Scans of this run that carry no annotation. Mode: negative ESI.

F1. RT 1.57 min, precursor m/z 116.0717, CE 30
99.926 (23), 116.072 (100)

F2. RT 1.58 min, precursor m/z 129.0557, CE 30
81.891 (42), 120.080 (44), 129.056 (100)

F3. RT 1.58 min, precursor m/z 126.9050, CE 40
59.014 (3), 126.905 (100)

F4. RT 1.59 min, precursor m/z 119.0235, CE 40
60.975 (11), 61.989 (22), 66.010 (100), 71.952 (8), 76.970 (96), 92.013 (31), 93.021 (27), 94.981 (29), 101.007 (15)

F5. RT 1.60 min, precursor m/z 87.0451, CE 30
50.017 (8), 65.953 (8), 87.045 (100)

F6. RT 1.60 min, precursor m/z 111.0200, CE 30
56.013 (8), 111.020 (100)

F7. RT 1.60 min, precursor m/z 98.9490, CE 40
59.014 (11), 98.949 (100)

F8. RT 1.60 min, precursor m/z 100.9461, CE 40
51.412 (9), 58.372 (10), 60.795 (10), 69.226 (11), 86.154 (9), 100.946 (100)

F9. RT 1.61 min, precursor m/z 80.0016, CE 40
53.163 (19), 62.172 (19), 76.959 (19), 80.002 (100)

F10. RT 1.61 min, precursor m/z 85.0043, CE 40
59.219 (100)

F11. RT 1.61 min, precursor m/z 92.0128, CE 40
63.435 (20), 65.015 (100), 66.010 (85)

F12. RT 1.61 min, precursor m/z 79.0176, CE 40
51.200 (11), 54.296 (9), 79.018 (100)

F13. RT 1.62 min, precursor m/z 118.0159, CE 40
66.010 (8), 90.010 (31), 100.926 (5), 118.016 (100)

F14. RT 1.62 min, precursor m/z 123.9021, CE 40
71.415 (7), 79.957 (18), 97.506 (6), 123.902 (100)

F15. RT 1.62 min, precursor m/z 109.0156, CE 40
53.167 (6), 66.010 (15), 109.016 (100)

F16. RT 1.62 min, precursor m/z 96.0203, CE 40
52.061 (8), 60.171 (7), 96.020 (100)

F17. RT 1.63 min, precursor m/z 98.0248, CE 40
51.019 (6), 60.756 (7), 98.025 (100)

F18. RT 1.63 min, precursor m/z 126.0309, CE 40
51.022 (18), 126.031 (100)

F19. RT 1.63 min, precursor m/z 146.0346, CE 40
61.988 (100), 66.010 (23), 118.016 (4), 119.024 (4), 146.036 (15)

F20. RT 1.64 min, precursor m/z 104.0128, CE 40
54.951 (5), 104.013 (100)

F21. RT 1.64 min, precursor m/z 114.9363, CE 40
71.050 (11), 97.932 (7), 114.936 (100)

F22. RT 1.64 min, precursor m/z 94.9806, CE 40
73.300 (13), 76.970 (100), 94.981 (81)

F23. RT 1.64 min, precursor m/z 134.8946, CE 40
65.015 (6), 66.010 (100), 92.026 (29), 93.021 (58), 108.009 (6), 108.032 (60), 134.895 (73)

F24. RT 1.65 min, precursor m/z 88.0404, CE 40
52.100 (5), 53.535 (5), 54.415 (5), 56.222 (5), 56.417 (5), 63.772 (5), 88.040 (100)

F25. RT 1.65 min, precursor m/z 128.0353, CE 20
99.995 (4), 128.035 (100)

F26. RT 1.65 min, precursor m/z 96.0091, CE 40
59.850 (11), 79.407 (11), 96.009 (100)

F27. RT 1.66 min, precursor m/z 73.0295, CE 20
57.994 (100)

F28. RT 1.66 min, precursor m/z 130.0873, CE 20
61.988 (51), 130.087 (100)

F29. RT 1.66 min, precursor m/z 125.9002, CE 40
69.998 (8), 125.900 (100)

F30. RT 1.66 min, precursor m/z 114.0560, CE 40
56.857 (21), 87.257 (22), 114.056 (100)

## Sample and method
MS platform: Thermo Orbitrap Exploris 120
Preparation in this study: 25 mg colon homogenized in 80% methanol, extracted at -20°C, dried, reconstituted; HILIC (Atlantis BEH Z-HILIC) LC-MS on Orbitrap Exploris 120, negative ESI, m/z 70-1050; pooled QC.
This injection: method: QC scan range m/z 70-160; run type: pooled QC; chromatography: HILIC; Atlantis Premier BEH Z-HILIC Column (2.1 × 100 mm, 1.7 μm); material: Colon
Dataset: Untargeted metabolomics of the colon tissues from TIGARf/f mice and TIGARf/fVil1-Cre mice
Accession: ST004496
